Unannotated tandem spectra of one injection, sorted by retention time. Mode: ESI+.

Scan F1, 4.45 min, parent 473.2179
145.1004, 8%
163.0715, 9%
173.0970, 8%
175.0381, 9%
191.1043, 100%
192.1097, 27%
219.1004, 92%
220.1070, 10%
237.1076, 7%
298.1339, 6%

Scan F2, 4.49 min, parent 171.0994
99.0808, 16%
108.0900, 9%
119.0254, 9%
128.0289, 11%
137.0190, 11%
137.0316, 10%
149.0512, 10%
155.1079, 15%
157.0714, 9%
171.0989, 100%

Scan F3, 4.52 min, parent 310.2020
85.0267, 58%
101.0623, 10%
111.0760, 10%
131.0266, 11%
145.0547, 11%
160.9937, 11%
165.0413, 13%
218.9753, 10%
276.0136, 13%
310.2033, 100%

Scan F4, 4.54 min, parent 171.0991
82.0758, 7%
84.9619, 15%
97.0612, 7%
98.9857, 7%
137.0566, 10%
140.0449, 8%
143.1247, 7%
159.0774, 8%
168.0352, 7%
171.0996, 100%

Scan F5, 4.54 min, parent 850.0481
195.1052, 11%
226.8138, 9%
245.9373, 23%
277.9691, 12%
320.7476, 10%
481.0184, 10%
583.9665, 9%
724.8773, 9%
808.0009, 100%
808.9980, 15%

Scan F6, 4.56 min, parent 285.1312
85.0307, 22%
107.0822, 10%
143.0847, 11%
169.0598, 11%
178.1367, 13%
213.0751, 31%
225.0690, 15%
226.9788, 12%
233.0656, 10%
285.1339, 100%

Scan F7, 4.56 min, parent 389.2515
151.0328, 4%
179.1480, 4%
185.0974, 17%
202.1064, 4%
205.1314, 27%
206.1426, 5%
225.1686, 4%
247.0344, 4%
315.2406, 4%
389.2519, 100%

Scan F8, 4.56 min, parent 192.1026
79.0203, 9%
83.0592, 10%
100.9701, 10%
132.0046, 12%
149.9834, 11%
150.0912, 17%
151.0780, 17%
163.0843, 9%
173.0986, 13%
192.1036, 100%

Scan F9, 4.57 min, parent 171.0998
125.0990, 5%
134.9737, 4%
142.0592, 4%
145.0788, 11%
148.0664, 4%
153.0905, 10%
153.1239, 4%
155.1097, 7%
157.0732, 10%
171.1001, 100%

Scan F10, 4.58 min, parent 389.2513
97.0670, 3%
123.1155, 2%
185.0956, 8%
205.1293, 13%
206.1362, 3%
209.0009, 2%
209.1153, 2%
310.1457, 2%
355.2606, 3%
389.2531, 100%

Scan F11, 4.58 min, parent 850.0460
193.1426, 9%
245.9363, 13%
297.9326, 8%
299.9289, 9%
375.1801, 9%
404.9350, 8%
431.9501, 19%
764.4196, 10%
808.0004, 100%
842.5721, 9%

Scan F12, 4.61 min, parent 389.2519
123.1182, 5%
185.0952, 3%
205.1317, 15%
206.1367, 4%
260.0455, 3%
330.9792, 3%
331.2054, 3%
337.1330, 3%
387.2361, 7%
389.2519, 100%

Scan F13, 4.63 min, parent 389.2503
85.0267, 8%
123.0795, 6%
185.0950, 45%
186.1020, 13%
197.1220, 9%
205.1289, 46%
206.1314, 13%
284.9326, 6%
387.2342, 32%
389.2507, 100%

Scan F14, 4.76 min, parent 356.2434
84.0540, 15%
129.0619, 14%
183.1028, 16%
246.1003, 14%
258.0915, 17%
291.1252, 15%
293.0690, 13%
297.1049, 17%
326.2302, 15%
356.2448, 100%

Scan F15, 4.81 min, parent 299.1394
169.0960, 11%
173.1352, 10%
182.0841, 15%
195.1049, 22%
211.1313, 14%
225.0756, 13%
225.1014, 12%
225.1585, 12%
271.1496, 16%
299.1432, 100%

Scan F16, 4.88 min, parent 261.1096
164.0658, 12%
169.1291, 12%
179.1426, 14%
192.8893, 12%
200.1045, 12%
201.1063, 11%
220.0582, 14%
242.1438, 11%
253.1316, 15%
261.1110, 100%

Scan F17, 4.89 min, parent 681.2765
118.0693, 16%
225.0968, 25%
239.1158, 20%
240.1275, 16%
241.1336, 16%
285.1286, 18%
299.0925, 17%
299.1433, 100%
301.1562, 16%
429.1662, 66%

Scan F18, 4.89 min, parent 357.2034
93.0734, 10%
132.0526, 9%
159.1212, 10%
237.0076, 10%
253.1951, 9%
293.0600, 9%
299.2047, 29%
304.0837, 10%
316.2199, 10%
357.2041, 100%

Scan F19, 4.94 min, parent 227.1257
84.9582, 6%
90.0226, 6%
116.9686, 7%
140.1179, 6%
143.9984, 7%
148.0848, 7%
181.9536, 9%
185.0890, 6%
205.0412, 12%
227.1278, 100%

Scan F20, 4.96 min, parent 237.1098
106.0674, 6%
131.0880, 8%
178.0882, 11%
178.1190, 7%
180.0841, 7%
190.0458, 8%
190.9677, 7%
194.0822, 9%
195.0122, 7%
237.1114, 100%

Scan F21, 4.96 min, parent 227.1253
84.9601, 9%
112.9899, 9%
137.0941, 8%
145.9538, 9%
149.1316, 10%
173.1378, 10%
180.0397, 8%
197.9877, 10%
209.1698, 10%
227.1228, 100%

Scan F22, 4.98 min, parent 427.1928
81.0688, 22%
84.0821, 17%
119.0874, 33%
161.1312, 66%
241.0343, 18%
241.1045, 21%
281.1324, 18%
308.1357, 21%
425.1826, 22%
427.1951, 100%

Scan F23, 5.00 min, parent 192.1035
83.0223, 13%
90.9037, 11%
98.9960, 11%
108.0807, 10%
135.0417, 35%
144.9602, 11%
150.0946, 12%
181.0794, 14%
182.1131, 12%
192.1026, 100%

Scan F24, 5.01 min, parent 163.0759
91.0552, 8%
103.0908, 10%
105.0320, 28%
115.0535, 12%
117.0395, 13%
122.0202, 14%
122.0542, 19%
139.0708, 14%
149.0629, 21%
163.0789, 100%

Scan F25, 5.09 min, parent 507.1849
86.0944, 26%
131.0849, 35%
327.1594, 32%
332.1798, 100%
343.1460, 35%
363.1855, 45%
427.1361, 26%
441.0974, 33%
443.1371, 76%
484.1739, 56%

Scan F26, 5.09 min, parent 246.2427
88.0748, 13%
102.0539, 13%
109.0979, 10%
145.9578, 13%
161.1862, 11%
173.1027, 13%
185.1500, 10%
205.1319, 40%
206.1360, 14%
246.2411, 100%

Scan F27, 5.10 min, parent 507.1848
113.9637, 33%
172.9431, 22%
315.1942, 20%
328.1861, 29%
331.1886, 26%
407.1190, 39%
425.1361, 24%
443.1416, 100%
484.1689, 29%
505.2078, 36%

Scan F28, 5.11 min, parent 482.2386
151.0770, 12%
184.0793, 13%
217.0397, 8%
230.9917, 8%
261.1135, 10%
285.1884, 8%
289.1777, 29%
305.7774, 8%
306.2060, 100%
307.2138, 17%

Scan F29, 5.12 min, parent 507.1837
136.9223, 26%
188.1631, 22%
234.9492, 19%
327.1641, 40%
345.1758, 19%
361.1478, 44%
441.0969, 20%
442.1007, 20%
443.1386, 100%
502.1857, 24%

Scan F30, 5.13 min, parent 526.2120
119.0842, 23%
136.9216, 37%
161.1329, 52%
213.9677, 42%
261.1132, 26%
425.1289, 26%
430.2964, 41%
443.1477, 100%
446.0877, 27%
461.1480, 24%

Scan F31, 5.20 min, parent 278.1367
105.0717, 7%
111.0453, 8%
124.0861, 7%
149.0182, 7%
157.1049, 9%
189.0093, 9%
196.1396, 11%
234.0745, 7%
237.0005, 7%
278.1383, 100%

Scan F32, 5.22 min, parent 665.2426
189.0760, 17%
205.0980, 19%
233.0927, 20%
291.0972, 29%
315.0860, 16%
315.1344, 100%
316.1381, 19%
333.1110, 84%
334.1114, 19%
443.1515, 18%

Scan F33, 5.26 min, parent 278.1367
137.0969, 7%
181.0535, 4%
181.0869, 19%
197.1223, 8%
217.0729, 3%
235.0631, 6%
239.0757, 5%
253.0758, 7%
271.0865, 10%
278.1363, 100%

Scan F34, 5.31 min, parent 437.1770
93.0703, 18%
119.0522, 27%
165.1051, 13%
169.0816, 12%
217.1228, 12%
246.1125, 12%
266.9937, 13%
377.1802, 12%
379.1347, 15%
437.1825, 100%

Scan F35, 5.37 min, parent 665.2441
120.0814, 37%
188.0703, 48%
226.1195, 30%
233.0900, 55%
315.0950, 78%
315.1352, 100%
333.1079, 99%
425.1309, 52%
443.1493, 50%
529.2033, 65%

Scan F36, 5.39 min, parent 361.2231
97.0641, 13%
115.0755, 100%
116.0791, 8%
165.0848, 5%
166.0921, 4%
183.0223, 4%
229.1463, 13%
247.1526, 5%
342.1233, 5%
343.2043, 5%

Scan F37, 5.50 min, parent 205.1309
91.0120, 8%
144.0904, 7%
145.0996, 15%
178.1148, 8%
205.1287, 100%

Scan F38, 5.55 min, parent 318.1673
85.0285, 46%
137.0662, 4%
144.1035, 4%
169.1033, 4%
175.1013, 3%
257.1765, 14%
258.1493, 21%
299.1398, 4%
316.2481, 100%
318.1685, 34%

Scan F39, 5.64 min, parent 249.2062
107.0866, 49%
115.1126, 100%
146.9942, 52%
149.0743, 48%
149.1374, 39%
157.0713, 46%
158.9975, 46%
169.1096, 42%
177.0560, 41%
204.0343, 48%

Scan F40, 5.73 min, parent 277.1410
86.0958, 6%
158.0729, 11%
162.1297, 5%
185.1048, 5%
201.0437, 17%
219.0601, 12%
250.0791, 7%
252.0257, 7%
261.1864, 5%
277.1399, 100%

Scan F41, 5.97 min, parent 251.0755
82.0659, 44%
83.0727, 100%
84.0796, 28%
138.1292, 42%
149.0244, 53%
184.0721, 18%
186.0089, 22%
193.1438, 20%
213.0045, 22%
232.0483, 29%

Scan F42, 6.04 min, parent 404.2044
180.1414, 9%
233.0846, 9%
245.0813, 13%
282.1691, 15%
283.1752, 9%
325.2009, 11%
344.1851, 45%
345.0104, 10%
345.1888, 11%
404.2076, 100%

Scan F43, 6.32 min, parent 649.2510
191.1756, 5%
212.1319, 5%
240.1270, 5%
255.1140, 8%
299.1388, 100%
300.1425, 28%
326.1234, 7%
327.1273, 5%
428.1620, 9%
649.2535, 59%

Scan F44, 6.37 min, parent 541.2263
131.0848, 16%
159.1139, 13%
173.0961, 12%
184.0743, 9%
209.1161, 11%
219.1391, 14%
361.1608, 9%
481.2061, 10%
538.3504, 14%
541.2288, 100%

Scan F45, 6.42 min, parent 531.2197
104.1075, 12%
184.0729, 19%
191.1061, 5%
192.1082, 5%
310.1860, 5%
355.1888, 32%
397.1229, 5%
485.2319, 5%
516.3130, 7%
531.2225, 100%

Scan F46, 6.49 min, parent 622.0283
227.9301, 3%
229.9212, 4%
245.9369, 3%
247.9347, 6%
274.9336, 3%
413.9761, 3%
415.9789, 3%
540.0082, 12%
558.0201, 3%
622.0285, 100%

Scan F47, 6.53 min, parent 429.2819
119.0869, 5%
127.1040, 4%
188.1124, 6%
225.1504, 11%
226.1562, 4%
338.1411, 3%
369.9470, 4%
387.2295, 7%
415.1976, 3%
429.2816, 100%

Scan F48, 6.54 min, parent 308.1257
123.0447, 12%
135.0812, 12%
184.0706, 9%
205.1093, 14%
258.1226, 12%
267.0545, 10%
284.0941, 12%
302.9139, 10%
306.1655, 21%
308.1270, 100%

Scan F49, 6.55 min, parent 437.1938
81.0679, 20%
95.0903, 19%
143.0953, 21%
159.1151, 19%
266.9656, 23%
275.1605, 19%
305.1596, 19%
313.2092, 19%
435.3098, 26%
437.2001, 100%

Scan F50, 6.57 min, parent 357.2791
85.0299, 100%
115.9622, 54%
157.1020, 69%
181.1234, 55%
216.1851, 79%
229.1974, 57%
269.0408, 61%
293.8834, 59%
299.1376, 95%
355.2328, 56%

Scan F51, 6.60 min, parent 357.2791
129.0691, 21%
129.1019, 24%
147.1151, 27%
149.1357, 20%
163.1492, 22%
191.0356, 15%
221.1532, 26%
251.1124, 25%
340.2730, 16%
357.2800, 100%

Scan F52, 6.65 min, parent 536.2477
131.0867, 6%
184.0742, 9%
214.1571, 8%
356.1857, 6%
416.2083, 4%
417.2047, 3%
476.2241, 7%
477.2334, 4%
534.3217, 10%
536.2466, 100%

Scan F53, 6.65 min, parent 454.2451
99.0435, 10%
117.0743, 21%
131.0849, 32%
132.0917, 23%
170.1008, 10%
207.1349, 11%
214.1603, 100%
215.1638, 23%
251.0221, 12%
355.2673, 11%

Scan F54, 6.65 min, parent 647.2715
107.0913, 5%
188.0779, 6%
190.0865, 5%
205.0957, 9%
256.1301, 6%
265.1144, 6%
299.1418, 100%
300.1439, 11%
315.1373, 5%
647.2739, 25%

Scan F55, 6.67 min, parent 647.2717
144.0812, 23%
161.0676, 18%
182.0942, 19%
226.1057, 21%
231.0778, 21%
299.1401, 100%
300.1129, 18%
300.1404, 21%
475.1656, 20%
647.2717, 25%

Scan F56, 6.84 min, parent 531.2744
91.0540, 3%
118.0875, 5%
119.0859, 100%
120.0893, 11%
133.0659, 14%
135.0815, 5%
263.1263, 8%
397.2009, 8%
415.2206, 2%
531.2736, 15%

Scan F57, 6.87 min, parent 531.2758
118.0855, 35%
119.0866, 100%
120.0904, 23%
133.0650, 29%
179.0003, 13%
213.1108, 10%
243.0968, 11%
281.1331, 11%
471.2577, 15%
531.2712, 26%

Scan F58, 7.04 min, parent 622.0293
225.9300, 4%
240.1766, 4%
245.9379, 4%
246.9255, 4%
247.9305, 4%
331.9513, 6%
393.9671, 4%
477.9939, 4%
540.0063, 15%
622.0302, 100%

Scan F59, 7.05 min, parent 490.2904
86.0981, 8%
104.1071, 51%
146.9828, 14%
184.0742, 23%
431.2184, 43%
433.2215, 9%
487.2829, 15%
487.3239, 100%
488.3298, 41%
490.2943, 90%

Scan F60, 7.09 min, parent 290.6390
86.0974, 48%
93.0718, 29%
104.1059, 50%
112.9907, 23%
118.9204, 26%
125.0001, 25%
181.0245, 35%
184.0740, 83%
192.9587, 22%
240.1004, 100%

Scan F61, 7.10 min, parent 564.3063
104.1060, 11%
146.9805, 31%
184.0706, 13%
381.2403, 12%
389.0963, 13%
447.7023, 10%
505.2343, 40%
506.2248, 18%
562.2972, 12%
564.3115, 100%

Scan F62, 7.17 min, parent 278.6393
79.0549, 20%
104.1058, 56%
118.9208, 22%
125.0008, 36%
131.0018, 22%
162.9462, 29%
180.9570, 22%
184.0735, 100%
198.9673, 21%
240.0977, 38%

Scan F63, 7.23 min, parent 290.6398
86.0977, 18%
93.0710, 14%
104.1069, 100%
112.9904, 23%
166.0664, 14%
167.0455, 14%
180.9581, 15%
184.0738, 66%
228.9746, 17%
240.0985, 28%

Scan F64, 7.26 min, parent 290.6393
93.0719, 33%
103.0102, 34%
104.1088, 53%
132.9757, 32%
154.9443, 49%
184.0704, 100%
240.0983, 46%
263.0102, 35%
267.1478, 34%
275.1247, 34%

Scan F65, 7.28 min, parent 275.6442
83.0867, 74%
97.0939, 37%
98.9764, 39%
130.9985, 36%
184.0744, 100%
238.9909, 39%
240.1007, 90%
242.1008, 55%
256.0314, 47%
258.0068, 34%

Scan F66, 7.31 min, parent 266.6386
104.1098, 32%
109.1004, 30%
112.9897, 40%
131.0031, 44%
154.9429, 33%
162.9487, 24%
180.9573, 22%
184.0739, 100%
185.0772, 28%
216.9785, 30%

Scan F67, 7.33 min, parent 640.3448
106.0644, 18%
122.0602, 33%
188.0926, 47%
220.0344, 19%
337.2746, 100%
556.3074, 43%
557.3036, 25%
604.3235, 29%
605.3234, 18%
640.3506, 61%

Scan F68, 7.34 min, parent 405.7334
184.0708, 29%
276.1481, 100%
293.1811, 27%
296.0541, 27%
312.0242, 21%
314.0746, 22%
317.1507, 36%
335.1576, 42%
353.1649, 77%
363.1511, 36%

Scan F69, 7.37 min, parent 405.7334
84.0814, 24%
104.1041, 25%
181.1249, 26%
184.0722, 26%
276.1461, 51%
293.1858, 24%
317.1452, 27%
335.1556, 100%
353.1664, 54%
405.7300, 27%

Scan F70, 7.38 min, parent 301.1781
81.0675, 18%
93.0718, 10%
96.0875, 9%
145.1014, 14%
197.1365, 11%
256.0463, 11%
279.0908, 9%
296.0128, 10%
297.0987, 9%
301.1785, 100%

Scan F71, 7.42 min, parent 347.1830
81.0712, 3%
83.0543, 4%
106.0714, 4%
181.1300, 3%
251.1404, 3%
298.2402, 3%
303.8810, 3%
312.2882, 3%
316.6653, 3%
347.1849, 100%

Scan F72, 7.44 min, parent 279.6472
86.0966, 18%
104.1062, 27%
112.9907, 20%
125.0002, 36%
136.9308, 9%
181.0255, 12%
184.0747, 38%
198.9698, 10%
223.1317, 15%
240.1000, 100%

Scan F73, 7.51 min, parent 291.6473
86.0951, 16%
104.1082, 12%
124.9985, 19%
162.9453, 13%
184.0740, 26%
203.1071, 12%
233.1541, 18%
240.0976, 33%
249.1860, 100%
250.1912, 10%

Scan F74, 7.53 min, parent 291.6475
86.0994, 33%
136.9337, 20%
141.0259, 21%
161.0978, 22%
184.0710, 21%
203.1070, 57%
203.1449, 20%
233.1551, 29%
240.0941, 20%
249.1851, 100%

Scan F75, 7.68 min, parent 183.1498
84.9618, 9%
97.9675, 9%
110.9537, 8%
115.9685, 7%
116.9692, 7%
122.0363, 7%
125.0048, 9%
156.1373, 100%
157.1435, 19%
183.1485, 42%

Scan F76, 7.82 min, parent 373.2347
81.0257, 16%
120.0184, 11%
130.9952, 11%
163.0123, 11%
295.1717, 10%
349.9414, 12%
350.1415, 14%
363.6767, 15%
371.2214, 11%
373.2396, 100%

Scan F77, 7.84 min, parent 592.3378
86.0950, 16%
104.1061, 70%
105.1118, 8%
146.9815, 12%
184.0757, 14%
533.2636, 79%
534.2682, 46%
535.2644, 9%
589.8378, 7%
592.3390, 100%

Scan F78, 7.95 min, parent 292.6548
86.0937, 64%
97.0658, 48%
104.1078, 73%
109.1017, 50%
112.9922, 80%
124.9974, 60%
167.0424, 51%
184.0716, 82%
227.0275, 53%
240.0993, 100%

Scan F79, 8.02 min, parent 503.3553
104.1079, 3%
195.0049, 3%
339.2860, 5%
441.2388, 6%
459.2498, 12%
460.2522, 6%
461.2615, 2%
476.7682, 3%
501.3228, 2%
503.3540, 100%

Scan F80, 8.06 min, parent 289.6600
104.1077, 41%
124.9974, 42%
155.9891, 27%
170.9115, 26%
184.0644, 31%
210.9655, 33%
211.0287, 27%
213.9564, 30%
240.0953, 100%
252.9668, 29%

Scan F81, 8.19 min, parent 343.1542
77.0021, 2%
91.0519, 1%
105.0332, 34%
106.0346, 4%
109.1022, 3%
163.0761, 100%
164.0780, 14%
184.0744, 2%
197.9788, 2%
296.2785, 1%

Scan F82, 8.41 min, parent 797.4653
86.0954, 8%
125.0017, 9%
184.0740, 100%
185.0782, 8%
379.2108, 6%
683.3006, 5%
794.5956, 25%
795.5990, 6%
795.6237, 6%
797.4651, 96%

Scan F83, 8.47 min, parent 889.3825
181.0995, 7%
184.0731, 27%
327.2071, 7%
387.2301, 9%
649.3017, 7%
709.3135, 8%
769.3476, 13%
829.3658, 18%
830.3686, 12%
889.3839, 100%

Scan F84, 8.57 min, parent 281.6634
86.0941, 13%
104.1103, 10%
124.9998, 24%
148.0379, 10%
167.0421, 15%
178.0507, 9%
181.0283, 19%
184.0745, 91%
240.1010, 100%
265.2570, 10%

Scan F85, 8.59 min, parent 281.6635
104.1062, 16%
112.9910, 16%
124.9980, 21%
162.9458, 16%
167.0424, 14%
180.9578, 16%
181.0277, 16%
184.0734, 100%
240.1002, 97%
241.1066, 17%

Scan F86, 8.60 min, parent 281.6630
86.0972, 32%
118.9194, 28%
124.9997, 49%
136.9335, 23%
154.9402, 17%
167.1423, 23%
184.0729, 100%
240.1019, 50%
241.1050, 35%
265.2523, 30%

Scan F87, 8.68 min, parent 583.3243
155.0130, 15%
184.0717, 100%
341.3025, 26%
342.3089, 24%
500.3514, 16%
548.3708, 21%
565.3117, 10%
580.4069, 30%
581.2765, 16%
581.4038, 12%

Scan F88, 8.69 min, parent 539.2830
104.1076, 100%
162.9436, 10%
165.0923, 11%
183.1003, 12%
184.0723, 25%
225.1126, 22%
240.0981, 8%
506.3515, 11%
536.3762, 11%
539.2823, 77%

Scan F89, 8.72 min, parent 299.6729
86.0974, 19%
104.1073, 30%
112.9918, 51%
118.9220, 37%
136.9319, 40%
149.0138, 20%
184.0748, 100%
208.0038, 27%
291.1699, 53%
299.6735, 26%

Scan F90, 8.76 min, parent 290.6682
86.0992, 47%
104.1034, 53%
131.0018, 81%
148.0368, 43%
162.9462, 47%
166.0244, 53%
184.0758, 77%
244.1390, 51%
256.0015, 56%
282.1629, 100%

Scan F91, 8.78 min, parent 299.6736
85.0994, 26%
95.0839, 28%
97.0990, 36%
104.1077, 39%
118.9189, 27%
133.1022, 100%
173.1327, 39%
184.0747, 34%
291.1718, 61%
299.6775, 36%

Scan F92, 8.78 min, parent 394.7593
109.1003, 15%
184.0312, 15%
184.0714, 18%
192.9558, 24%
228.9841, 18%
291.1648, 17%
299.6729, 100%
300.1788, 16%
308.6710, 16%
348.1372, 21%

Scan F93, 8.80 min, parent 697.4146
104.1058, 4%
124.9992, 9%
169.0984, 2%
184.0718, 56%
447.2190, 4%
544.3755, 3%
693.4622, 3%
694.4680, 6%
695.4706, 3%
697.4124, 100%

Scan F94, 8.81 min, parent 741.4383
104.1057, 6%
184.0724, 63%
185.0807, 5%
186.0753, 4%
233.1911, 6%
340.1534, 5%
407.2471, 6%
737.4928, 6%
738.4916, 5%
741.4406, 100%

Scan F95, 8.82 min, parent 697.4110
124.9996, 7%
184.0740, 66%
185.0688, 3%
315.1360, 3%
399.2467, 3%
524.3731, 3%
693.4479, 3%
694.4701, 4%
695.4788, 3%
697.4136, 100%

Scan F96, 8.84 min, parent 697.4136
86.0963, 4%
124.9991, 15%
184.0736, 100%
185.0805, 5%
346.2775, 4%
492.3519, 4%
513.3569, 4%
617.3624, 4%
694.4564, 4%
697.4120, 84%

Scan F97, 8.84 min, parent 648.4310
89.0617, 5%
104.1078, 6%
124.9997, 12%
184.0740, 100%
185.0764, 9%
233.1878, 6%
605.4188, 5%
646.2753, 4%
646.4069, 25%
648.4282, 33%

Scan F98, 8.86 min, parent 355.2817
81.0630, 6%
107.0859, 9%
121.1049, 7%
125.0580, 6%
135.1181, 8%
185.0825, 7%
248.1407, 6%
261.2211, 27%
353.2711, 7%
355.2805, 100%

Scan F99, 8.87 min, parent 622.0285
184.0765, 7%
243.9402, 5%
413.9719, 4%
415.9771, 6%
455.9890, 5%
475.9891, 7%
540.0038, 12%
619.4417, 5%
620.4502, 5%
622.0297, 100%

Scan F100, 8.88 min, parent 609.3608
159.0851, 3%
184.0719, 8%
219.1418, 4%
249.0743, 3%
277.2234, 3%
316.1412, 3%
370.2731, 3%
606.4190, 10%
607.4350, 5%
609.3596, 100%

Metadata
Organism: Homo sapiens
MS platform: maXis 4G
Preparation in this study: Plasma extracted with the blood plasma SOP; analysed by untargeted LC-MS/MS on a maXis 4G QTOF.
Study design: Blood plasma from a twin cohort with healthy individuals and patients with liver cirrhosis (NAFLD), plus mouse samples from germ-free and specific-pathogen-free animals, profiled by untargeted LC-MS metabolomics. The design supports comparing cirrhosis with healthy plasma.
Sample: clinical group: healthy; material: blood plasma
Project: Nobel twin study blood plasma
Keywords: blood, serum, twins, NAFLD, Cirrhosis
MassIVE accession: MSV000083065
